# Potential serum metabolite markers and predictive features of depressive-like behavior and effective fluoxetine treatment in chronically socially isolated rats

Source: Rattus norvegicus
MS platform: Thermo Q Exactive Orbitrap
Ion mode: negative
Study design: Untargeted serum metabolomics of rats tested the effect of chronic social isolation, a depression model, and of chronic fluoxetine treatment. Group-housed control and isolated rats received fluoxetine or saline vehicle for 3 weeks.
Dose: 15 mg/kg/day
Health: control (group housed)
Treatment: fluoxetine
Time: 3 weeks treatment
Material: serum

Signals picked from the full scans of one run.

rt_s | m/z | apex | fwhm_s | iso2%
639 | 386.9142 | 5.8e4 | 17 | -
639 | 554.8366 | 5.2e4 | 17 | -
639 | 224.0781 | 4.3e4 | 46 | -
639 | 145.9508 | 3.8e4 | 23 | -
639 | 458.7719 | 2.3e4 | 17 | -
639 | 118.0605 | 2.2e4 | 17 | -
639 | 112.0166 | 2.2e4 | 46 | -
642 | 552.7624 | 5.9e5 | 13 | -
642 | 720.6861 | 5.5e5 | 13 | -
642 | 758.6705 | 4.6e5 | 10 | -
642 | 468.8007 | 4.5e5 | 17 | -
642 | 804.6479 | 4.2e5 | 13 | -
642 | 384.8392 | 3.6e5 | 17 | -
642 | 886.6110 | 3.1e5 | 13 | -
642 | 89.0279 | 3.0e5 | 43 | -
642 | 675.7081 | 2.3e5 | 10 | -
642 | 300.8779 | 2.3e5 | 13 | -
642 | 424.8699 | 1.6e5 | 17 | -
642 | 508.8307 | 1.6e5 | 17 | -
642 | 885.6134 | 1.5e5 | 13 | -
642 | 592.7925 | 1.1e5 | 13 | -
642 | 142.9763 | 1.0e5 | 17 | -
642 | 616.7540 | 6.5e4 | 17 | -
642 | 170.9711 | 6.4e4 | 17 | -
642 | 202.8929 | 5.8e4 | 17 | -
642 | 392.9844 | 5.4e4 | 20 | -
642 | 126.0322 | 4.0e4 | 33 | -
642 | 125.0369 | 3.0e4 | 30 | -
642 | 187.0021 | 2.3e4 | 13 | -
645 | 280.9083 | 1.5e5 | 23 | -
645 | 196.9475 | 6.2e4 | 23 | -
645 | 128.9515 | 6.1e4 | 13 | -
645 | 77.0155 | 1.9e4 | 26 | -
648 | 290.0647 | 2.8e5 | 10 | -
648 | 263.0970 | 1.2e5 | 20 | -
648 | 95.9769 | 5.8e4 | 10 | -
648 | 89.0162 | 5.2e4 | 59 | -
652 | 149.9955 | 5.7e5 | 32 | -
652 | 187.0732 | 8.3e4 | 10 | -
652 | 217.0124 | 4.1e4 | 16 | -
652 | 263.0173 | 3.9e4 | 16 | -
652 | 378.2413 | 2.9e4 | 19 | -
652 | 146.9245 | 2.1e4 | 19 | -
652 | 164.0727 | 1.6e4 | 23 | -
652 | 442.0132 | 1.6e4 | 13 | -
652 | 98.9078 | 1.5e4 | 16 | -
652 | 194.9248 | 1.3e4 | 16 | -
652 | 121.0057 | 1.3e4 | 16 | -
652 | 110.0010 | 1.3e4 | 16 | -
652 | 194.0392 | 1.2e4 | 16 | -
655 | 71.0139 | 5.4e5 | 29 | -
655 | 115.0526 | 2.2e5 | 13 | -
655 | 754.8247 | 1.7e5 | 13 | -
655 | 89.0029 | 9.0e4 | 49 | -
655 | 250.1296 | 5.3e4 | 13 | -
655 | 93.0101 | 3.7e4 | 23 | -
655 | 162.0783 | 1.4e4 | 13 | -
655 | 245.9665 | 1.4e4 | 13 | -
655 | 135.0239 | 1.2e4 | 13 | -
655 | 165.0316 | 8.3e3 | 16 | -
658 | 697.3112 | 3.8e5 | 13 | -
658 | 132.0678 | 3.3e5 | 13 | -
658 | 124.0085 | 9.3e4 | 10 | -
658 | 173.9633 | 7.9e4 | 16 | -
658 | 131.0473 | 6.4e4 | 19 | -
658 | 185.0938 | 4.2e4 | 13 | -
658 | 130.9312 | 3.9e4 | 19 | -
658 | 94.9728 | 2.5e4 | 16 | -
658 | 251.0771 | 2.4e4 | 16 | -
658 | 100.0050 | 1.7e4 | 19 | -
658 | 82.9464 | 1.4e4 | 16 | -
658 | 94.0054 | 1.4e4 | 16 | -
658 | 172.0261 | 1.2e4 | 13 | -
658 | 541.3348 | 8.6e3 | 16 | -
661 | 243.9680 | 4.7e5 | 16 | -
661 | 116.9299 | 2.8e5 | 32 | -
661 | 132.8691 | 1.7e5 | 19 | -
661 | 201.0387 | 1.1e5 | 13 | -
661 | 99.9267 | 1.1e5 | 16 | -
661 | 247.0435 | 1.1e5 | 13 | -
661 | 300.0393 | 8.7e4 | 13 | -
661 | 89.0036 | 6.7e4 | 10 | -
661 | 155.8752 | 6.3e4 | 13 | -
661 | 293.0489 | 6.1e4 | 13 | -
661 | 146.9398 | 6.1e4 | 23 | -
661 | 244.9679 | 4.6e4 | 16 | -
661 | 155.9530 | 3.8e4 | 16 | -
661 | 89.0350 | 3.3e4 | 13 | -
661 | 157.8731 | 3.1e4 | 13 | -
661 | 241.9738 | 3.1e4 | 16 | -
661 | 246.9780 | 2.5e4 | 13 | -
661 | 267.0721 | 2.5e4 | 16 | -
661 | 342.1193 | 2.4e4 | 16 | -
661 | 205.0360 | 2.1e4 | 19 | -
661 | 101.9349 | 1.9e4 | 16 | -
661 | 114.9354 | 1.5e4 | 16 | -
661 | 188.9502 | 1.0e4 | 13 | -
661 | 82.9722 | 9.2e3 | 16 | -
665 | 149.0465 | 5.3e5 | 23 | -
665 | 215.0334 | 2.5e5 | 16 | -
